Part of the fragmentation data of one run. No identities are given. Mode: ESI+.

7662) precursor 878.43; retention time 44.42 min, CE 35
m/z;Int.
319.7391;220
361.2022;430
394.2572;444
471.3352;120
579.2264;97
584.3297;138
613.9756;435
636.5914;186
637.8504;322
669.5406;129
702.5258;330
747.4410;496
763.3150;123
774.3966;324
783.5124;629
787.7338;859
808.5529;286
816.8841;601
819.4625;319
834.2733;93
835.3302;349
837.2809;852
841.7654;999
842.4980;963
845.8479;423
851.5519;344
860.3571;326
865.7112;294

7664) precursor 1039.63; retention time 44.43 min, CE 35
m/z;Int.
474.1673;511
545.6270;159
579.6069;424
638.5253;292
650.4036;74
670.4763;260
716.1396;413
798.8094;850
827.6531;317
857.7478;373
892.0918;980
900.9012;512
919.7903;799
927.0157;448
931.5288;401
934.1572;550
944.3019;345
947.5012;281
957.2367;440
975.5792;189
976.7061;218
983.6754;121
1003.7275;458
1004.4004;182
1012.2031;999
1021.8154;649
1025.6610;347
1026.5381;515

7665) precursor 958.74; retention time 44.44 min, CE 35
m/z;Int.
262.9724;191
428.2127;140
451.0939;151
469.9155;424
523.2792;219
539.6124;781
546.3547;287
573.9400;700
604.2200;231
605.6496;142
619.3644;350
671.9202;64
676.0288;195
714.3311;530
717.7310;143
725.0646;640
731.2006;119
742.5673;217
750.6933;461
791.6811;362
813.3840;128
896.5995;191
927.5757;780
941.2455;491
942.8294;285
947.5234;999

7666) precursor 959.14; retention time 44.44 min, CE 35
m/z;Int.
568.4941;68
573.4515;145
757.3346;50
769.6580;154
770.6871;61
780.9958;59
800.5836;66
803.7676;56
809.1686;168
826.4955;251
827.6237;85
842.9454;103
843.8035;72
850.0833;124
886.6566;84
887.8428;105
890.3558;48
909.9787;113
914.3727;817
915.2348;65
921.1389;60
930.1399;59
930.8339;51
935.6438;999
936.6976;74
939.0770;140
940.0818;202
940.9724;66

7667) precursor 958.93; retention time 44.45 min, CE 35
m/z;Int.
300.1211;86
354.1968;224
476.5090;276
522.2276;246
547.4333;240
611.3229;202
618.2109;292
627.1369;173
652.8932;182
661.2225;194
662.9510;120
670.3707;754
684.3911;326
705.6332;109
733.4376;942
784.5256;425
810.5232;490
841.8906;373
843.4753;370
866.6052;492
909.6207;639
930.6207;255
936.3708;999
940.3198;377
941.2929;590
942.9800;227

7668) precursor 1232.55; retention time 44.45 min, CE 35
m/z;Int.
680.3865;172
710.3598;861
865.5243;146
887.5665;453
895.4597;130
954.5386;271
1085.6376;256
1148.8696;999
1149.6935;268
1151.4700;114
1196.7646;480
1205.0494;126
1210.4907;310
1213.6929;346
1214.6902;521

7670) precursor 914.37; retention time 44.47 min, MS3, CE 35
m/z;Int.
390.5396;999
495.1155;780
602.5703;853
737.6038;401

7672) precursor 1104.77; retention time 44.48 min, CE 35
m/z;Int.
387.3630;788
388.2341;292
431.2576;327
484.5853;245
501.3245;300
623.8431;359
720.5424;233
810.0326;684
817.0294;423
821.6079;613
894.5822;302
910.5553;384
923.6178;316
929.0640;378
957.9659;809
970.3103;812
972.7158;213
973.5720;499
990.6250;228
991.5796;318
1011.4435;226
1057.9385;716
1060.6152;999
1071.7966;315
1074.5916;214
1078.2493;804
1086.6030;700
1087.7749;203

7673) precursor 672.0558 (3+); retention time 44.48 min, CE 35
m/z;Int.
653.6433;42
730.3760;38
775.7816;21
1841.9762;402
1856.2864;32
1869.7670;35
1902.8656;46
1904.8488;450
1928.3126;55
1929.8016;23
1931.0594;24
1934.7152;548
1936.3176;38
1937.1578;44
1942.2970;21
1954.6829;20
1955.9191;999
1965.5798;291
1972.7006;154
1977.6532;145
1978.3497;124
1984.7804;120
1991.7638;38
1994.5647;233
1998.7257;31

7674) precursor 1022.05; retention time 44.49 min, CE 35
m/z;Int.
405.2558;88
618.3572;380
622.5775;268
678.6749;381
717.3075;184
753.3983;234
776.0984;271
823.3105;184
834.4083;621
876.6456;131
889.5168;302
890.6455;271
907.5056;311
945.8940;738
993.6001;999
994.9684;521
1004.6792;457
1005.7743;149

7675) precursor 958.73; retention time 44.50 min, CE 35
m/z;Int.
470.8307;120
473.3091;499
511.9141;230
553.7214;137
560.7566;252
577.3322;174
587.1152;97
702.6344;310
743.4221;81
765.1451;999
775.6529;203
783.2273;435
828.1130;123
830.7499;501
861.5683;97
904.1190;364
915.7552;248
924.9041;354
930.5576;147
935.1142;111
938.8293;155
940.8467;478

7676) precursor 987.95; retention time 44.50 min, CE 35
m/z;Int.
743.2084;238
758.3344;236
809.7705;240
836.5452;571
872.7970;621
873.6208;479
876.3513;365
878.2299;267
881.6100;277
897.3622;341
899.9174;237
902.0560;737
904.6827;240
909.0199;239
911.0166;275
912.2074;238
921.1034;361
925.9548;237
928.8481;371
935.0339;308
948.4335;333
959.8215;269
963.9260;702
967.9979;755
968.6058;483
969.5884;745
970.7882;449
975.3687;999

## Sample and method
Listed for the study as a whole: food metagenome, blank sample
Acquired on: LTQ-FT (Thermo Fisher Scientific)
Run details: food: Bread; organism: food metagenome
Study: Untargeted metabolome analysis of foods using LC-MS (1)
